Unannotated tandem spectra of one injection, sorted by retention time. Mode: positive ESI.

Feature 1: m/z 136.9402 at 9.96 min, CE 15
109.9849/10000
118.9954/8799
121.0955/7798
117.0371/7402
100.1169/7002
111.9695/7002
103.0387/6582
113.9187/5601
116.8941/4800
113.9661/4600
125.8384/4600
108.0704/4399
112.1325/4399
103.8502/4199
103.8811/4199
118.9382/4199
120.8695/4199
118.9128/3799
134.1065/3799
131.9720/3394
120.1119/3340
109.0661/3201
119.0760/3000
127.0264/3000
133.9765/3000

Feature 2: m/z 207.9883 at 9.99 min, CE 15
154.5451/10000
169.0871/9165
179.0909/9165

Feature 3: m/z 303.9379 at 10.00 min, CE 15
212.2379/10000
212.2323/2952
165.9710/1853
213.2416/1242
207.9962/1212
207.9906/1038
266.9987/974
187.8981/873
167.9636/870
264.2311/772
172.9543/739
251.2536/739
219.1684/705
165.9644/675
183.1132/638
245.9211/604
291.1201/604
189.9812/559
154.0605/537
212.1700/537
143.1404/470

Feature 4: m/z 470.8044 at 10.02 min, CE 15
176.8754/10000
178.8738/2158

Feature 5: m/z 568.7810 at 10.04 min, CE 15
176.8754/10000
178.8733/2242

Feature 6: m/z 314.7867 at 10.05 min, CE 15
176.8750/10000
178.8736/2292
122.1007/217

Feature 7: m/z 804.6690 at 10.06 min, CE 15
176.8755/10000
314.7872/3027
412.7627/1609
178.8742/1604
452.6958/1003
370.7455/734
510.7410/643
370.7560/607
414.7615/499
454.6947/470
316.7831/400
468.7300/395
510.6595/281
566.7051/272
510.6698/229
454.7042/218
316.7903/217

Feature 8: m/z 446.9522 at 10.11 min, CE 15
176.8764/10000
419.9417/9857
387.9748/5693
387.9626/4119
320.0036/2979
389.9678/2267
124.0964/1897
332.0105/1897
363.9698/1740
271.9236/1407
178.8710/1388
178.8755/1381
413.0145/1344
149.0231/1318
191.1790/1239
220.9676/1187
286.9246/1134
244.9652/1067
190.0468/1028
234.9035/1002
260.9383/1002
388.9787/1002
244.9756/977
326.1353/844
327.0438/844
429.9964/844
421.9497/842
224.8276/791
205.9571/764
283.0068/764
312.3247/764
371.8382/764
160.8846/712
325.1060/659
224.1355/633
249.9120/633

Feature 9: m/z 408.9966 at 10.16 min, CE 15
176.8756/10000
330.2053/1100
365.1659/982
336.9694/965
218.0754/813
306.0171/694
350.0178/677
165.0449/660
196.1446/660
297.9219/660
291.1180/626
217.0428/609
288.1037/593
392.0533/593
144.0518/576
177.1673/559
292.0027/559
381.9870/542
125.0166/534
166.0473/491
186.1002/489
145.0629/474
183.1210/474
332.0049/457
256.9702/440
130.0857/421
169.0698/406
266.8631/406
291.0590/389
332.9832/389
129.0979/373
136.0759/373
293.0807/373
312.0573/373
130.0507/356
178.0796/356

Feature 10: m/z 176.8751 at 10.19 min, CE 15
102.0908/10000
100.8549/9019
140.9831/7051
118.9126/6558
101.0770/5737
115.0988/5737
133.0755/5410
149.0682/4590
151.9473/3936
131.0572/3760
111.8517/3442
124.0348/3279
101.0251/3115
132.0407/2952
128.0413/2788
100.9705/2622
101.8883/2458
132.1030/2458
133.0517/2458
133.0832/2458

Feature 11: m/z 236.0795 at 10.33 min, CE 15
162.0439/10000
177.0663/6440
104.9174/2129
107.0583/1952
120.0592/1907
122.0830/1862
140.8603/1862
132.0530/1544
232.0816/1498
149.1030/1453
137.0395/1407
183.2146/1362
221.1326/1271
209.8668/1268
120.0424/1261
119.8747/1226
134.1123/1180
196.0047/1180
216.0517/1180
163.0490/1177
167.0430/1135
194.0910/1135
131.8816/1089
157.1247/1089
195.1443/1044
202.1006/1044
139.0982/1039
161.0735/999
166.0965/999
184.2314/999
194.0986/999
233.7485/999
100.9287/953
124.9891/953
101.0919/908
150.1074/908

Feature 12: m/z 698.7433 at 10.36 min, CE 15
698.7430/10000
440.2445/1837
126.0539/1780
211.1583/1638
577.2330/1638
557.5082/1610
419.9407/1581
212.8519/1534
532.2922/1526
507.3032/1498
667.8986/1498
634.1555/1440
442.7459/1356
214.9518/1300
472.9354/1300
347.2111/1215
438.7657/1158
501.2941/1158
149.0827/1130
288.2030/1130
314.0061/1130
583.3659/1130
604.8309/1130
174.9013/1102
362.4152/1102
382.2289/1102
528.1692/1102
532.7557/1102
629.7349/1102
312.3006/1068
387.9763/1046
165.1004/1017
488.8602/1017
517.1062/1017
294.1576/989
384.0486/989

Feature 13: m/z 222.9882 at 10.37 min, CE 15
208.1337/10000
150.0644/9229
151.0650/8652
172.8789/7690
167.0441/6924
164.0748/6528
153.0571/5952
192.1168/5190
190.0899/4424
141.0658/4038
117.0438/3655
158.0722/3655
149.0789/3462
152.1095/3455
104.0506/3420
167.1161/3269
164.0691/3076
178.0960/2886
207.1853/2886

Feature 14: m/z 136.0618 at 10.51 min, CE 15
136.0590/10000
120.9433/7368

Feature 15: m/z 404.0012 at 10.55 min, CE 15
404.0016/10000
251.9677/1162
215.0945/963
163.1249/897
297.2508/764
399.0742/747
122.0718/714
288.1972/697
244.0824/681
386.0020/681
232.1198/664
243.1375/648
316.1325/598
139.0304/581
114.0545/565
170.0920/565
215.1342/565
251.2656/548
116.0932/531
160.0867/531
172.0614/531
126.0561/515
152.0698/515
210.8620/515
224.9189/515
226.0705/515
121.9151/498
164.1217/498
361.2534/498
153.1003/482
189.1040/482
198.1296/482
246.0668/482
288.1873/482
124.0896/465
145.1004/465

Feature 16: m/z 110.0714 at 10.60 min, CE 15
110.0726/10000

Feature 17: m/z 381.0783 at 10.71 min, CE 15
136.0619/10000
134.0293/2637
149.0735/1985
155.0128/1985
341.0129/1431
232.0683/1226
126.0235/1188
240.2312/1168
154.9928/1138
190.0866/1080
216.1332/1080
364.9548/1051
167.0810/1022
275.1687/992
134.0241/983
190.1028/963
222.0998/963
255.0909/963
316.1718/963
304.9963/934
139.0511/905
140.1094/905
206.1906/905
338.1964/905
192.0261/905
234.0636/879
234.0718/876
348.1514/847
109.1020/839
122.0694/817
337.1718/788
357.0984/788
144.1069/780
164.0466/759
191.0471/759
250.0702/759

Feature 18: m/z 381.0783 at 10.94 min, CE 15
184.0887/10000
187.1060/9414
136.0653/8413
381.0807/7891
328.9880/6523
185.0991/6304
136.0609/5771
256.0002/5762
191.2118/5542
121.0753/5107
245.9745/5107
295.1979/5107
134.0282/5000
311.0909/5000
162.0759/4783
341.0154/4783
102.0648/4673
143.8223/4673
340.1458/4565
139.1837/4456
177.8958/4456
188.0541/4456
235.1024/4238
327.9981/4238
338.3114/4238
155.0563/4131
315.1671/4131
343.9258/4131
139.0837/4021
323.1345/4021
122.0360/3804
338.1845/3804
119.0345/3696
187.0741/3696
195.8152/3586
230.9510/3479

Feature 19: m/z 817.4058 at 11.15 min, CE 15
817.4164/10000
746.8694/6950
629.3135/6638
209.0945/6556
129.0688/6167
731.4442/5855
215.1362/5778
526.3110/5543
726.9467/5307
199.1105/5154
781.4097/4918
420.2013/4839
693.8452/4839
696.3175/4839
690.3679/4666
423.1939/4606
605.2679/4606
785.8850/4527
419.9978/4481
255.1658/4450
450.2098/4450
542.7786/4450
231.1171/4361
730.8699/4294
433.6705/4215
500.6572/4215
536.7839/4215
369.1722/4145
102.0560/4042
212.1032/3902
155.0813/3826
185.0947/3826
227.1047/3826
338.1878/3826
534.2500/3826
767.9111/3826

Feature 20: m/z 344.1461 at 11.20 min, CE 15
136.0620/10000
119.0354/722

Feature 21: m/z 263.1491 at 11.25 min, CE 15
216.1420/10000
217.1442/1946
215.1389/1936
263.1492/1414
139.0588/347
100.0765/328
156.1208/304
218.1445/229

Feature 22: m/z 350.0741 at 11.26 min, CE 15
136.0617/10000
137.0644/9185
119.0350/867
120.0380/636
126.0247/567
127.0323/531
138.0618/234
138.0690/220

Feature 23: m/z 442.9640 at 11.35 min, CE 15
184.0736/10000
125.0013/1646
248.9327/1423
185.0975/1317
185.0785/1219
199.1104/903
442.9638/835
227.1024/721
196.8773/694
185.1018/584
127.0320/575
186.1009/536
399.2055/522
136.0623/518
144.0671/508
363.0003/493
166.0611/451
367.1821/399
129.1007/393
139.0516/388
156.0650/381
270.9205/381
308.2814/381
199.1042/381
213.0879/376
220.0991/369
428.3928/369
232.9595/363
261.1523/358
307.0385/358
176.0570/334
195.0208/328
216.1350/328
225.0966/323
166.1322/320
126.0234/312

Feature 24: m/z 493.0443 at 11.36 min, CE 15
195.1126/10000
136.0379/9917
184.0711/8882
193.0593/7588
213.1223/7168
227.0668/7168
398.2056/7168
184.0983/7002
197.1048/6743
124.0752/6323
115.0513/6216
164.9301/5903
112.0221/5586
399.2058/5586
174.1318/5479
394.1469/5269
299.0831/5166
305.0814/5059
306.1884/4954
137.0421/4849
440.3466/4849
184.0902/4836
233.0349/4741
396.1390/4531
323.1331/4426
203.1054/4321
367.1160/4321
140.0123/4216
201.0397/4216
381.1732/4216
395.1516/4216
465.2059/4216
485.7464/4109
339.7227/4004
342.2814/4004
122.0235/3899

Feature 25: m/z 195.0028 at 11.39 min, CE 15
108.0809/10000
138.0904/6553
137.0702/6035
177.1084/5688
121.0767/3447
134.0542/3276

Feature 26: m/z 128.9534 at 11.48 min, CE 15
128.9558/10000
128.9516/1941
129.0843/1497

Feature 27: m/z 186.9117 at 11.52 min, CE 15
186.9124/10000
163.1812/3105
142.0508/3049
109.0438/2937
104.0944/2766
121.0238/2598
168.7974/2598
158.0095/2428
115.9142/2202
140.1818/2089
182.9984/1920
104.9621/1694
169.9067/1581
180.0363/1581
110.9558/1525
169.1800/1299
117.9042/1242
130.0172/1129
131.8434/1129
111.8444/1073
141.9177/1016
156.2014/1016
107.1015/960
144.1395/960
134.0957/903
122.1404/847
180.8299/847
118.1510/790

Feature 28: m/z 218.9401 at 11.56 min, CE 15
164.9306/10000
124.9405/8726
190.9421/5049
101.1144/4043
116.9922/3394
148.9373/3086
124.9357/2443
119.9801/2340
116.0579/2122
189.0875/1915
139.1224/1809
190.9491/1796
120.1210/1595
201.0462/1595

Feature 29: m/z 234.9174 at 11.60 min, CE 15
128.9532/10000
164.9302/1354
221.1989/439
213.1278/414
231.0978/366
129.0598/329
130.9571/305
162.0960/256
129.9542/244
193.1057/244
121.0791/232
140.9162/217
218.9365/207

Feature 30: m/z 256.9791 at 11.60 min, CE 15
130.0882/10000
110.9989/8613
198.0884/8462
152.0839/6152
144.9820/5078
112.0890/4768
167.9789/4768
214.0081/4307
156.0839/4153
164.9073/3999
212.0968/3999
110.0561/3845
158.1281/3845
226.8245/3672
224.9031/3538
196.0010/3076
156.0677/3044
225.1293/2769
124.0493/2615
164.9252/2615
189.0929/2615
195.9919/2615
109.0746/2605
125.0013/2437
147.9300/2307
148.9326/2307
186.9135/2153

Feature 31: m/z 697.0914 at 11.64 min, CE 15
390.0027/10000
697.0913/6494
352.0607/6147
164.9302/5029
128.9539/4841
658.7723/4375
156.0154/3503
471.9679/3008
511.9620/2512
454.0036/2450
202.9919/2228
368.0231/1686
353.0633/1426
454.0147/1193
256.9791/1021
555.9501/996
137.0464/914
384.0094/795
436.0026/750
278.9623/714
142.9485/702
391.0009/659
553.9404/650
257.9633/643
553.9661/632
368.0120/524
374.0295/519
455.0125/500
406.9854/477
195.9968/457
144.9275/433
435.9917/418
552.8058/413
213.0255/406
288.8591/403
292.8771/395

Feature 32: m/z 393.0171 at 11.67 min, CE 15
181.0095/10000
142.9482/6367
256.9788/4792
124.9380/2371
159.0279/2106
128.9546/1241
393.0194/911
238.9677/693
182.0111/576
291.0673/516
196.9583/442
393.0113/383
186.9125/335
160.0285/272
257.9863/243

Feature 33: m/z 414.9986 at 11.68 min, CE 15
181.0095/10000
313.0511/4675
164.9299/4487
128.9536/3413
415.0016/1279
202.9929/949
414.9928/761
186.9118/749
182.0150/475
142.9469/359
182.0072/346
124.9376/278
314.0567/258
144.9277/215

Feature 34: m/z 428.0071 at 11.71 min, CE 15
362.0293/10000
217.0552/8804
186.9118/7480
136.0621/3994
340.0461/3564
195.9948/3191
128.9531/3137
239.0343/2113
239.0410/1981
211.0065/1938
213.0216/1760
341.0537/1175
199.0428/1147
144.9258/1104
164.9291/1027
141.9835/1026
245.0493/934
218.0599/904
340.0568/858
322.0366/755
274.0765/742
132.0041/665
428.0012/618
118.9942/600
342.0549/600
292.8735/581
189.0263/574
364.0463/553
137.0676/549
256.0660/484
288.8602/483
311.2896/457
176.0279/452
200.9343/432
245.0555/416
147.0484/414

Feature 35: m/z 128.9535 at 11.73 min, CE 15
100.1067/10000
124.8770/2881
114.0405/2712
128.9563/2712
115.9942/2373
122.9844/2373
105.0099/2203
101.1269/2034
101.0672/1949
103.0975/1949
105.9024/1658
127.0080/1610
109.8873/1271

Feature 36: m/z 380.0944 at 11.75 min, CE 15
128.9535/10000
164.9299/5894
186.9117/3762
280.9773/2006
262.9670/1266
196.9568/911
340.8835/743
196.9626/740
234.9149/660
206.9408/533
298.9913/467
298.9841/414
228.9198/389
340.8748/387
104.9924/353
380.0890/320
190.9472/278
197.0444/278
226.9082/274
268.9279/271
131.0094/247
179.0257/242
380.0982/236
189.0262/231
321.1154/220
124.9402/219
110.0717/208
199.0496/208
323.1321/204

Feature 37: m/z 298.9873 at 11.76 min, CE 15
164.9298/10000
196.9614/2279
197.0379/1588
280.9739/755
186.9133/685
239.1183/575
206.9388/572
148.9353/483
119.0070/435
122.0817/347
186.9064/342
218.9384/340
165.0691/306
117.0594/286
253.9465/279
194.0923/272
135.0571/238
140.0718/231
111.0574/211
198.0386/211
258.1282/204

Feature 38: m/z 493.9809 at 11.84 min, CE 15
374.0234/10000
164.9303/2483
392.0294/2059
128.9543/1705
142.9486/1260
375.0217/1118
124.9374/1026
290.0861/981
186.9133/903
493.9806/814
238.9673/812
375.0309/640
392.0407/635
244.8951/629
202.9898/616
393.0346/606
317.0851/544
475.9749/518
144.9264/512
202.9960/490
358.9303/410
437.1237/405
256.9742/401
436.9859/388
365.1067/373
226.8850/366
292.8768/298
256.9810/277
256.9864/261
184.0755/253
112.0395/245
469.0020/238
238.9768/233
220.9447/230
180.0235/226
340.9206/226

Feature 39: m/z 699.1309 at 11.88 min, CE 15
699.1300/10000
136.0616/5205
360.0772/4976
428.0346/2756
189.0257/2145
361.0794/1593
426.0303/1498
570.0829/1320
392.0432/1211
394.0693/1074
426.0396/1035
164.9307/1002
161.0710/950
123.0785/883
348.0693/737
110.0716/720
571.0891/654
301.0391/630
570.1000/568
394.0623/526
384.0277/499
272.0627/490
393.0563/479
259.0717/462
254.9879/449
524.0599/448
223.0137/441
254.9813/401
213.0251/399
528.0765/394
286.0529/384
220.9975/376
124.0850/372
273.0456/363
174.0150/361
350.0391/352

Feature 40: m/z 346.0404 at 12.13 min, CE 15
136.0615/10000
134.0323/1384
112.0505/715
119.0363/670
137.0667/608
137.0464/565
224.1011/535
266.0789/433
158.1312/316
135.0344/309
120.9672/289
137.0568/262
226.0841/242
232.0691/222
259.1058/219

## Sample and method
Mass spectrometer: Waters SYNAPT G2-S
